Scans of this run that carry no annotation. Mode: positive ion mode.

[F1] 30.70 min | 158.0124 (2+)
56.9651 = 515
98.9753 = 9999
116.9719 = 2673
116.9859 = 6342
134.9965 = 2259
152.9692 = 903

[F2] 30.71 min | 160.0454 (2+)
59.9305 = 343
95.9513 = 300
98.9753 = 297
101.0083 = 920
116.9860 = 259
118.0349 = 890
118.9674 = 4240
119.0190 = 2956
124.0244 = 631
133.9908 = 386
136.0456 = 646
136.9542 = 355
137.0295 = 815
142.0350 = 6220
154.9647 = 1867
160.0455 = 9999
178.0561 = 2441

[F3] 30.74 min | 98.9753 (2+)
56.9651 = 9999
98.9753 = 6948
116.9859 = 3706

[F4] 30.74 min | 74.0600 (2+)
56.0498 = 1346
57.0338 = 2495
74.0601 = 9999

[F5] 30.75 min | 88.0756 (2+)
56.0498 = 160
60.0447 = 372
70.0652 = 3103
71.0492 = 163
72.9981 = 333
88.0757 = 9999

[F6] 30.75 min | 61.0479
61.0417 = 1747
61.0480 = 9999

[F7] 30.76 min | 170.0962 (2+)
59.0606 = 95
68.0495 = 77
70.0652 = 214
92.0495 = 821
93.0573 = 784
110.0682 = 83
111.0917 = 1208
145.9665 = 109
153.0699 = 83
163.9774 = 166
170.0965 = 9999

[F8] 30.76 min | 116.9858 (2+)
56.9651 = 4033
72.0444 = 524
98.9754 = 9999
116.9859 = 8344
134.9965 = 4021

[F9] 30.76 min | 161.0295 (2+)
87.0441 = 724
101.0084 = 1876
119.0190 = 9999
133.0648 = 484
137.0296 = 3117
143.0353 = 532
161.0296 = 731
179.0402 = 676

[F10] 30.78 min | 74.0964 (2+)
56.0498 = 378
57.0338 = 690
74.0964 = 9999

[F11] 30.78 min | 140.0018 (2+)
56.9651 = 1095
98.9753 = 9999
116.9859 = 7446
134.9965 = 3293

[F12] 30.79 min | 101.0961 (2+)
53.0026 = 669
55.0546 = 2878
57.0702 = 9999
59.0494 = 662
59.0607 = 1218
119.0190 = 2900

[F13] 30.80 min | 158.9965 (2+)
56.9651 = 987
72.0445 = 823
98.9754 = 9999
99.9787 = 835
116.9860 = 8168
117.9893 = 622
131.0856 = 462
134.9965 = 3645
153.0070 = 434

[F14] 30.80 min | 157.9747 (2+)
56.9651 = 561
98.9753 = 9999
116.9719 = 2693
116.9859 = 7397
134.9965 = 3076
152.9692 = 1100

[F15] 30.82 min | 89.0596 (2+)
50.0499 = 239
54.1466 = 192
58.0290 = 459
61.0985 = 216
72.0444 = 1188
72.0808 = 1069
74.0218 = 260
77.9272 = 220
79.5073 = 210
80.8550 = 244
81.2046 = 225
82.0021 = 210
89.0597 = 9999
98.5060 = 232
100.5957 = 244
102.1752 = 260
106.5716 = 240
109.4615 = 238

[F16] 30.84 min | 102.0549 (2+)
56.0498 = 9999
57.0702 = 1495
58.0735 = 1506
60.0447 = 1816
60.0810 = 1352
74.0600 = 768
74.0964 = 436
84.0444 = 3278
84.0808 = 450
102.0550 = 2308

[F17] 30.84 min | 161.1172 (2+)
87.0441 = 935
101.0084 = 1859
119.0190 = 9999
120.0197 = 409
133.0648 = 727
137.0296 = 3149
143.0361 = 582
179.0401 = 711

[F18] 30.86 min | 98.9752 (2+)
56.9651 = 9999
98.9753 = 6703
116.9859 = 3576

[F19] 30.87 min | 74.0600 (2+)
56.0498 = 1280
57.0338 = 2731
74.0601 = 9999

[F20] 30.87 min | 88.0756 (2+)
60.0447 = 275
70.0652 = 3100
71.0492 = 144
71.0685 = 145
72.9981 = 324
76.5152 = 129
88.0757 = 9999

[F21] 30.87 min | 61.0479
61.0417 = 1705
61.0480 = 9999

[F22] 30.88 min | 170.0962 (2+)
59.0606 = 87
68.0495 = 97
70.0651 = 215
92.0495 = 957
93.0573 = 726
111.0917 = 1416
145.9666 = 129
163.9771 = 124
170.0965 = 9999

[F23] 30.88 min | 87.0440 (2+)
59.0494 = 1216
59.0606 = 732
69.0336 = 568
70.0652 = 9999
87.0441 = 7723

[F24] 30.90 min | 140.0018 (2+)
56.9651 = 1359
98.9753 = 9999
116.9859 = 7421
134.9964 = 3620

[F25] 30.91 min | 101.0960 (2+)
53.0026 = 554
55.0546 = 2920
57.0702 = 9999
59.0494 = 725
59.0606 = 1512
119.0190 = 3051

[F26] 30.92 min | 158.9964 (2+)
56.9651 = 948
72.0444 = 800
98.9753 = 9999
99.9787 = 781
116.9859 = 8100
117.9892 = 661
131.0855 = 495
134.9965 = 4021
153.0071 = 401

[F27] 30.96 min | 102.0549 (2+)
56.0498 = 9999
57.0702 = 1438
58.0735 = 1426
60.0447 = 2065
60.0811 = 1327
74.0601 = 837
84.0444 = 2805
84.0809 = 481
102.0550 = 2257

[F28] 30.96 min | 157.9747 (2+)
56.9651 = 630
98.9754 = 9999
116.9720 = 3152
116.9859 = 7948
134.9965 = 3886
152.9693 = 1280
153.0071 = 446

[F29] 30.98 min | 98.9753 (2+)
56.9651 = 9999
98.9754 = 6879
116.9859 = 3625

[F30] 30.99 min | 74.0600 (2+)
56.0498 = 1448
57.0338 = 2354
74.0601 = 9999

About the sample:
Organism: Mus musculus
Instrument: Thermo Exactive Plus Orbitrap
Material: bone marrow-derived macrophages
Time: 9 h
Method: HILIC, positive mode
Genotype: wild type
Treatment: LPS
Sample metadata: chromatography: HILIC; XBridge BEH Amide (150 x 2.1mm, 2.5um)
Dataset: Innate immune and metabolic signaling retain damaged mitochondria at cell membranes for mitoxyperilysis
